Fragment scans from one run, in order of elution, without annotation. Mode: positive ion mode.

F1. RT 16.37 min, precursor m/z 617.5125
* 203.1100; 31
* 250.3077; 104
* 262.2885; 169
* 264.1849; 601
* 265.2954; 90
* 279.1883; 71
* 305.2743; 218
* 313.2627; 463
* 335.3400; 271
* 339.2097; 416
* 352.3767; 34
* 361.1853; 1000
* 525.6099; 43
* 543.5785; 36
* 598.5549; 193
* 599.5343; 364
* 600.2856; 33

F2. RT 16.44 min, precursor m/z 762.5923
* 183.9722; 1000
* 184.9712; 273
* 185.9892; 118

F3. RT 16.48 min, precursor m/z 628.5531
* 262.2786; 60
* 264.2057; 67
* 269.1873; 50
* 287.1533; 36
* 327.1710; 260
* 341.2681; 525
* 342.2538; 179
* 355.3421; 81
* 439.3409; 116
* 467.3174; 1000
* 610.4710; 43

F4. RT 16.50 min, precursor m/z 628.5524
* 262.2781; 60
* 264.2913; 99
* 269.1301; 46
* 327.1389; 266
* 341.2780; 518
* 342.2623; 206
* 355.1789; 83
* 439.3408; 108
* 467.3235; 1000
* 610.5424; 57

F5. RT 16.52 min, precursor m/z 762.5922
* 183.9597; 1000
* 185.0094; 275
* 185.9670; 122

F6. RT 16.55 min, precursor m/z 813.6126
* 183.9499; 1000
* 185.0716; 295
* 186.1001; 204
* 187.1516; 42
* 208.0296; 124
* 527.4252; 32
* 557.5316; 32
* 606.6931; 53
* 628.5217; 115
* 715.6326; 34
* 726.3951; 88

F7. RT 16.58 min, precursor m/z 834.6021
* 649.6174; 31
* 650.4780; 46
* 651.5458; 106
* 671.7690; 33
* 693.6101; 530
* 747.5453; 210
* 774.2994; 418
* 775.3815; 1000
* 816.3459; 37

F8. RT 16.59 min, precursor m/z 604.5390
* 149.0262; 122
* 151.1202; 52
* 152.9736; 34
* 161.0767; 31
* 163.0200; 94
* 165.0511; 47
* 177.0560; 46
* 191.0831; 34
* 245.1874; 41
* 247.1713; 267
* 248.1965; 52
* 263.1648; 83
* 264.2279; 129
* 265.1866; 1000
* 266.1908; 171
* 319.2108; 120
* 321.2425; 164
* 323.2224; 31
* 339.2227; 268
* 340.2423; 61
* 341.2541; 75
* 511.5102; 30
* 529.4316; 166
* 530.4039; 62
* 547.3860; 32
* 586.4794; 48

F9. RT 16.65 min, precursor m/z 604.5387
* 149.0482; 112
* 151.0107; 48
* 153.0078; 32
* 163.0589; 86
* 165.0780; 52
* 177.1621; 46
* 191.0570; 32
* 245.2353; 39
* 247.1712; 283
* 248.1558; 54
* 263.1779; 84
* 264.2664; 160
* 265.1660; 1000
* 266.1772; 180
* 303.2457; 33
* 319.1971; 133
* 320.1951; 32
* 321.2302; 179
* 322.2830; 32
* 339.2343; 271
* 340.2794; 71
* 341.2819; 68
* 529.4050; 162
* 530.4140; 77
* 586.4556; 40

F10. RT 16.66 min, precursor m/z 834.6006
* 512.4301; 34
* 650.5238; 125
* 651.4843; 94
* 693.4905; 716
* 747.5394; 317
* 773.4676; 53
* 774.4091; 837
* 775.3915; 1000

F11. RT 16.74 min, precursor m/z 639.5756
* 238.0122; 142
* 283.1783; 682
* 289.3275; 96
* 301.2474; 199
* 305.3160; 73
* 307.3803; 1000
* 310.2235; 80
* 312.2694; 195
* 313.3458; 193
* 315.1303; 63
* 327.3159; 282
* 337.1205; 91
* 339.3209; 446
* 340.1744; 150
* 341.3560; 200
* 353.6514; 125
* 401.0918; 126
* 409.3229; 73
* 421.1346; 72
* 473.3197; 83
* 475.5110; 64
* 478.1435; 72
* 547.4567; 114
* 604.4518; 912
* 620.6423; 582
* 621.3979; 940
* 621.9720; 238
* 622.5065; 308

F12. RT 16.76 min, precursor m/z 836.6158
* 234.1515; 49
* 311.2529; 62
* 367.3159; 36
* 484.4595; 81
* 552.2181; 92
* 651.3818; 1000
* 653.4152; 31
* 656.6261; 76
* 674.6556; 136
* 694.5497; 156
* 695.4783; 283
* 738.4068; 43
* 748.6754; 37
* 749.5168; 62
* 776.5547; 209
* 777.5500; 188
* 818.7856; 94
* 836.6269; 614

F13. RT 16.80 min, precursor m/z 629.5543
* 148.9693; 105
* 161.1045; 134
* 175.1533; 100
* 205.2567; 97
* 245.2721; 97
* 262.2596; 271
* 263.1155; 198
* 264.2680; 743
* 265.2063; 220
* 291.2130; 122
* 293.2004; 377
* 319.3188; 387
* 327.2928; 229
* 339.2160; 118
* 341.2754; 249
* 342.2854; 205
* 345.2266; 201
* 347.3647; 206
* 349.3025; 151
* 367.2294; 176
* 439.3977; 135
* 467.2882; 1000
* 468.4460; 401
* 537.5892; 185
* 555.5807; 391
* 573.4781; 339
* 610.4537; 328
* 611.4998; 236

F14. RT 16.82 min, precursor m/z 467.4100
* 108.9759; 373
* 110.9975; 153
* 122.9699; 348
* 125.0462; 62
* 126.9383; 1000
* 136.9971; 280
* 151.1013; 120
* 153.0913; 35
* 154.9997; 255
* 165.0254; 103
* 179.0034; 71
* 185.2161; 40
* 193.1423; 43
* 238.9958; 113
* 249.2218; 136
* 265.1162; 60
* 266.1434; 107
* 267.1063; 650
* 323.3071; 37
* 449.2500; 45

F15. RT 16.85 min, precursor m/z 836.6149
* 233.9682; 38
* 311.3647; 35
* 484.2796; 147
* 552.2685; 31
* 577.5952; 40
* 651.4918; 1000
* 656.7380; 84
* 674.5504; 94
* 694.5079; 90
* 695.5751; 172
* 748.4516; 38
* 749.6727; 73
* 776.4412; 243
* 777.3939; 164
* 818.6262; 39

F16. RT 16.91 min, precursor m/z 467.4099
* 108.9580; 386
* 110.9939; 158
* 122.9719; 308
* 125.0751; 70
* 126.9397; 1000
* 137.0181; 264
* 151.0687; 143
* 153.0993; 34
* 154.9982; 219
* 165.0341; 94
* 179.1405; 60
* 193.0505; 54
* 239.1223; 108
* 248.2709; 30
* 249.1748; 142
* 266.3029; 77
* 267.1082; 641
* 323.3205; 44
* 449.2787; 43

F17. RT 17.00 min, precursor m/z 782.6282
* 599.6099; 129
* 602.4171; 169
* 723.2977; 1000
* 723.8610; 55

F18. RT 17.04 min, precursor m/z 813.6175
* 183.9740; 1000
* 184.9677; 212
* 186.0157; 70
* 208.0028; 54
* 485.2226; 64
* 509.4286; 78
* 533.3550; 91
* 628.4140; 144
* 632.5515; 48
* 669.5053; 141
* 715.4877; 32
* 726.4437; 44

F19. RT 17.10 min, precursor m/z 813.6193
* 183.9688; 1000
* 184.9727; 245
* 185.9520; 73
* 207.9886; 76
* 331.3242; 55
* 485.2659; 87
* 509.2746; 55
* 529.3936; 39
* 533.3266; 97
* 557.3855; 41
* 628.5463; 49
* 631.4727; 46
* 632.5284; 86
* 669.3591; 205
* 726.5013; 39

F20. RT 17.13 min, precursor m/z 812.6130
* 183.9482; 1000
* 185.1039; 158
* 185.9966; 51
* 207.9654; 67
* 528.4911; 38
* 631.4694; 162
* 632.5549; 51
* 649.5860; 63
* 714.4987; 37
* 725.3366; 65

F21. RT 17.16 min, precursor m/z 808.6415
* 625.5323; 176
* 628.5773; 104
* 749.3525; 1000

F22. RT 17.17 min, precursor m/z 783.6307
* 438.1799; 57
* 527.4810; 203
* 547.2733; 68
* 600.6489; 113
* 603.4896; 151
* 621.5380; 49
* 723.4423; 156
* 724.3983; 1000
* 766.6506; 51

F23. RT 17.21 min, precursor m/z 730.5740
* 339.3404; 173
* 364.3138; 282
* 367.3018; 44
* 392.1998; 1000
* 712.6237; 136

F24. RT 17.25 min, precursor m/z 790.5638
* 183.9389; 283
* 185.0839; 104
* 186.0839; 107
* 485.4245; 48
* 491.2961; 262
* 493.4403; 184
* 509.2507; 81
* 601.4308; 153
* 605.4772; 1000
* 645.4656; 86
* 646.3957; 42
* 649.5876; 35
* 755.6497; 57
* 773.4661; 157

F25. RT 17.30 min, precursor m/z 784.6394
* 184.0694; 523
* 201.2276; 31
* 228.2280; 33
* 269.0579; 150
* 287.2731; 106
* 295.3454; 68
* 311.1473; 61
* 312.3644; 46
* 337.2622; 51
* 437.0545; 125
* 438.4490; 157
* 439.3921; 165
* 463.4079; 913
* 465.4991; 36
* 487.4886; 101
* 511.5848; 78
* 527.2740; 31
* 601.6035; 73
* 623.5472; 329
* 683.6540; 46
* 724.4087; 157
* 724.9267; 172
* 725.5032; 840
* 749.5612; 90
* 767.4297; 1000

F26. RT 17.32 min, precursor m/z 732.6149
* 184.0891; 187
* 287.0913; 90
* 356.4152; 71
* 392.3204; 63
* 394.4571; 103
* 411.3571; 94
* 433.2318; 55
* 437.3160; 202
* 461.5426; 104
* 463.4553; 81
* 476.6856; 97
* 571.2880; 441
* 599.4027; 57
* 697.4291; 142
* 714.4999; 59
* 715.5677; 1000

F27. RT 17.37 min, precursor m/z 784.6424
* 184.1171; 350
* 201.1844; 48
* 241.0989; 54
* 267.2601; 42
* 269.3217; 118
* 283.2716; 44
* 287.0464; 134
* 389.4033; 31
* 437.5010; 79
* 438.1951; 132
* 439.4942; 201
* 463.2706; 1000
* 465.5005; 210
* 487.5283; 93
* 512.4065; 35
* 601.4442; 141
* 622.6749; 32
* 623.5383; 323
* 724.6749; 64
* 725.4530; 830
* 749.5304; 108
* 766.8655; 40
* 767.5771; 958

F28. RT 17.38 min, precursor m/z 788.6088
* 183.9600; 422
* 185.0571; 188
* 186.0497; 107
* 186.9611; 41
* 485.2719; 182
* 486.3961; 91
* 491.4124; 257
* 493.4474; 199
* 509.3249; 195
* 510.3542; 126
* 533.4085; 33
* 534.4160; 69
* 601.4467; 160
* 605.4583; 1000
* 645.4280; 245
* 646.5135; 236
* 649.5990; 48
* 747.4897; 60
* 755.6752; 70
* 773.6855; 139

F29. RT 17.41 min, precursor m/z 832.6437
* 201.1585; 89
* 269.2437; 50
* 311.2803; 49
* 355.0815; 54
* 487.2644; 342
* 489.1863; 33
* 511.3640; 329
* 649.4461; 166
* 671.4808; 73
* 745.5206; 30
* 772.8224; 55
* 773.3604; 1000
* 815.4989; 223
* 832.6439; 219

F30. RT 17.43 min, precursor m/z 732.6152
* 184.1840; 145
* 261.7187; 178
* 366.3296; 92
* 392.4174; 69
* 393.4264; 349
* 437.4667; 184
* 452.7303; 150
* 461.4435; 284
* 463.4435; 200
* 465.4077; 70
* 476.3078; 96
* 571.4656; 826
* 685.9091; 38
* 697.4055; 151
* 715.0000; 33
* 715.5126; 1000

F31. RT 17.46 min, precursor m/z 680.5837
* 263.1393; 85
* 355.2886; 47
* 381.3164; 46
* 383.2724; 787
* 407.2333; 101
* 409.3014; 147
* 411.3528; 56
* 437.2953; 236
* 439.3005; 316
* 463.3090; 876
* 465.3305; 117
* 491.3564; 212
* 519.3135; 1000
* 519.8498; 48
* 575.3821; 55
* 661.6754; 32
* 662.5811; 34
* 663.3705; 146

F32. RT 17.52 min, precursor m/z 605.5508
* 149.1265; 42
* 163.0392; 32
* 247.2081; 133
* 264.2224; 1000
* 265.1851; 566
* 267.2224; 66
* 282.2377; 57
* 293.1887; 120
* 321.2087; 62
* 340.2726; 71
* 341.3496; 83
* 349.3398; 32
* 531.5551; 82
* 574.4516; 49
* 586.4239; 337
* 587.4605; 160

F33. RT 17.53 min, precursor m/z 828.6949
* 225.0550; 126
* 478.4546; 54
* 504.4873; 558
* 509.1418; 139
* 512.8182; 54
* 535.5881; 164
* 546.3636; 52
* 551.7766; 125
* 555.4545; 58
* 572.3654; 375
* 573.5455; 50
* 575.2728; 52
* 579.5455; 52
* 741.6389; 152
* 760.3636; 52
* 769.3469; 1000
* 783.5530; 293
* 808.5970; 181
* 813.3240; 169
* 815.1355; 107

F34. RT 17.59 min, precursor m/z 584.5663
* 137.0830; 117
* 138.9923; 40
* 151.0852; 131
* 165.1097; 82
* 179.1098; 104
* 235.2210; 203
* 253.0968; 1000
* 272.3222; 74
* 313.1819; 49
* 314.3887; 141
* 316.3568; 272
* 332.3750; 70
* 486.5221; 35
* 566.3547; 56
* 567.3718; 124

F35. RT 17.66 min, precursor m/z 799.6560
* 184.0909; 46
* 196.7773; 111
* 208.1300; 105
* 335.3589; 248
* 459.5455; 43
* 465.7273; 49
* 513.5922; 86
* 542.3636; 48
* 543.3831; 1000
* 553.5455; 42
* 619.6398; 193
* 655.6364; 44
* 740.5469; 194
* 743.5057; 98
* 757.4083; 107
* 769.2728; 60
* 781.5455; 41

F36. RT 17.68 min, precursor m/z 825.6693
* 256.2727; 62
* 525.4545; 56
* 541.2280; 155
* 543.3707; 280
* 545.5040; 436
* 551.5455; 63
* 552.7273; 57
* 569.5469; 266
* 571.3636; 56
* 599.5680; 323
* 613.3110; 128
* 645.6873; 135
* 656.5937; 129
* 663.7208; 399
* 702.0000; 60
* 723.6766; 123
* 757.4536; 421
* 766.4610; 1000
* 778.5455; 63
* 779.5455; 59
* 808.1818; 52

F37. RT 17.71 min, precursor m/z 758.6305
* 184.0256; 934
* 201.1886; 336
* 317.3636; 49
* 463.5527; 235
* 502.4595; 307
* 520.2728; 67
* 597.5660; 395
* 600.3636; 43
* 654.6776; 117
* 699.5910; 235
* 702.3508; 329
* 741.5728; 1000

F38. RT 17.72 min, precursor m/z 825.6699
* 184.1912; 395
* 185.0000; 61
* 285.2383; 161
* 299.2727; 55
* 343.0909; 67
* 410.4546; 53
* 521.3636; 70
* 543.3636; 68
* 569.3215; 301
* 627.7742; 146
* 644.7697; 134
* 645.6275; 214
* 663.5900; 110
* 684.5455; 61
* 732.3636; 62
* 755.0000; 73
* 756.5896; 123
* 757.3253; 500
* 765.3636; 55
* 766.4661; 1000
* 779.2659; 346
* 790.4132; 233
* 807.5432; 443

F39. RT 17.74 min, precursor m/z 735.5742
* 183.9799; 1000
* 184.9815; 161
* 437.3106; 74
* 438.4090; 111
* 463.3192; 89
* 464.3416; 157
* 573.4860; 124
* 574.4783; 359
* 700.5378; 41
* 718.4784; 224

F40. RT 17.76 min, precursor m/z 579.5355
* 135.0934; 35
* 137.0837; 271
* 149.1003; 31
* 151.0284; 160
* 153.0892; 40
* 165.1742; 180
* 179.1460; 108
* 193.1992; 40
* 221.1680; 66
* 235.1786; 234
* 239.0671; 505
* 240.1538; 59
* 247.1847; 70
* 249.2526; 69
* 253.0657; 1000
* 265.2709; 149
* 266.1835; 233
* 267.1823; 372
* 297.3264; 50
* 309.3310; 108
* 311.3166; 100
* 313.2798; 47
* 314.2195; 44
* 321.1597; 32
* 323.2767; 84
* 327.3194; 40
* 561.5300; 36
* 562.6327; 33

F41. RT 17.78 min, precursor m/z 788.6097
* 183.9872; 1000
* 184.9703; 257
* 185.9777; 93
* 459.3370; 41
* 460.3329; 32
* 533.3405; 75
* 534.3208; 85
* 643.3994; 79
* 644.5055; 109

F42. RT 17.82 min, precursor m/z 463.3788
* 106.9893; 112
* 108.9586; 153
* 119.0485; 164
* 120.9622; 289
* 123.0815; 141
* 126.9577; 444
* 131.0651; 103
* 132.9593; 179
* 134.9897; 234
* 145.0536; 86
* 147.0111; 181
* 149.1195; 273
* 159.0294; 100
* 161.0090; 247
* 163.0347; 284
* 175.0788; 260
* 177.0344; 163
* 185.0482; 85
* 189.0524; 151
* 199.1523; 85
* 201.0572; 275
* 203.1533; 86
* 245.1278; 397
* 249.0728; 115
* 263.1410; 1000
* 301.2383; 127
* 319.2175; 924
* 389.3032; 205

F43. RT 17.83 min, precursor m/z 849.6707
* 484.3759; 1000
* 512.4797; 199
* 575.6364; 32
* 577.8683; 99
* 593.7213; 200
* 670.5919; 354
* 688.7914; 680
* 789.6220; 133
* 831.7321; 115
* 832.7429; 302

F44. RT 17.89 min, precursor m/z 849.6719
* 437.1472; 70
* 451.4050; 50
* 484.4030; 1000
* 512.3152; 57
* 578.8573; 49
* 583.3215; 50
* 595.0712; 70
* 603.9559; 57
* 670.5685; 292
* 688.6906; 234
* 802.5031; 47
* 831.3683; 125
* 832.7471; 333

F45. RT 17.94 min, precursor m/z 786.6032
* 183.9927; 1000
* 287.1659; 33
* 293.2780; 37
* 311.1858; 45
* 439.3253; 182
* 440.3146; 245
* 441.3055; 42
* 463.3358; 101
* 464.3266; 159
* 512.3333; 40
* 624.4542; 114
* 625.4715; 34
* 768.5314; 209
* 769.6309; 55

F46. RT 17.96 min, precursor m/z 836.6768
* 211.2358; 44
* 222.0878; 59
* 261.1791; 78
* 267.0482; 38
* 292.3214; 55
* 339.2753; 59
* 429.3084; 39
* 463.3777; 252
* 491.3588; 107
* 506.1338; 46
* 507.3217; 41
* 509.1555; 60
* 510.3124; 44
* 517.4520; 62
* 524.6740; 45
* 539.4055; 49
* 552.2631; 83
* 581.7347; 70
* 651.4625; 1000
* 656.6365; 114
* 674.6456; 253
* 743.7691; 64
* 749.5701; 190
* 776.5438; 306
* 777.4769; 825
* 801.6807; 59
* 818.9823; 79
* 819.6216; 308

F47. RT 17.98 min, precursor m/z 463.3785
* 107.0506; 90
* 108.9777; 171
* 118.9753; 153
* 120.9676; 275
* 122.9947; 128
* 126.9550; 446
* 130.9774; 101
* 132.9354; 214
* 134.9855; 234
* 136.9951; 101
* 145.0102; 96
* 147.0126; 169
* 149.0076; 265
* 161.0484; 251
* 163.0121; 259
* 175.0823; 299
* 177.0354; 147
* 185.0678; 87
* 189.0962; 147
* 199.1021; 80
* 201.0539; 321
* 203.1548; 86
* 245.0936; 372
* 249.1275; 117
* 263.1472; 1000
* 301.3016; 118
* 319.2205; 982
* 389.2664; 188

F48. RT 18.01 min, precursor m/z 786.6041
* 183.9715; 1000
* 293.1982; 36
* 294.3014; 36
* 311.1724; 39
* 312.1371; 49
* 439.3385; 200
* 440.3403; 263
* 441.3590; 56
* 463.4068; 89
* 464.3301; 130
* 465.3081; 41
* 512.3218; 38
* 624.5016; 105
* 768.4465; 211
* 769.4797; 113

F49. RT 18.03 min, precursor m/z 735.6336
* 184.0046; 807
* 185.0673; 122
* 412.4562; 34
* 437.4126; 200
* 438.2543; 206
* 440.4829; 79
* 461.3511; 35
* 462.4145; 123
* 463.2857; 322
* 464.3638; 511
* 466.4067; 57
* 488.9284; 36
* 497.2554; 31
* 573.4188; 195
* 574.4986; 1000
* 700.5405; 70
* 718.5298; 506

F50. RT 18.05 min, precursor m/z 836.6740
* 269.0414; 42
* 283.0898; 42
* 311.2572; 50
* 463.4946; 168
* 489.3983; 46
* 490.2974; 48
* 491.3593; 70
* 535.4406; 30
* 563.3539; 37
* 579.2980; 49
* 580.4854; 36
* 624.7336; 33
* 651.4155; 1000
* 653.5421; 34
* 656.6403; 164
* 674.5773; 67
* 675.2997; 71
* 738.4259; 82
* 749.5207; 128
* 776.6269; 32
* 777.4642; 469
* 819.5539; 271
* 822.9880; 32

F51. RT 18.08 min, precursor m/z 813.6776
* 183.9702; 1000
* 185.0699; 171
* 207.9890; 36
* 351.2167; 123
* 463.4898; 56
* 466.4040; 102
* 467.4706; 52
* 485.3772; 388
* 487.3348; 43
* 509.2558; 602
* 529.3873; 32
* 531.3757; 50
* 533.3345; 442
* 631.3543; 69
* 632.5388; 93
* 633.6615; 64
* 647.5295; 91
* 650.8262; 54
* 651.6912; 35
* 669.4025; 833
* 795.5878; 47
* 796.6635; 91

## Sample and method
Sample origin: Mus musculus
Acquired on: LTQ-FT Thermo Scientific
Preparation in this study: Lipid droplets isolated from mouse liver, lipids extracted, diluted 1:50 for TG and 1:3 for phospholipids; reverse-phase C18 UHPLC (Hypersil GOLD) with positive ESI on LTQ-FT Ultra.
Material: hepatocyte lipid droplets
Method: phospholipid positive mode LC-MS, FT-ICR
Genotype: wild type
Treatment: fed normal chow diet
Title: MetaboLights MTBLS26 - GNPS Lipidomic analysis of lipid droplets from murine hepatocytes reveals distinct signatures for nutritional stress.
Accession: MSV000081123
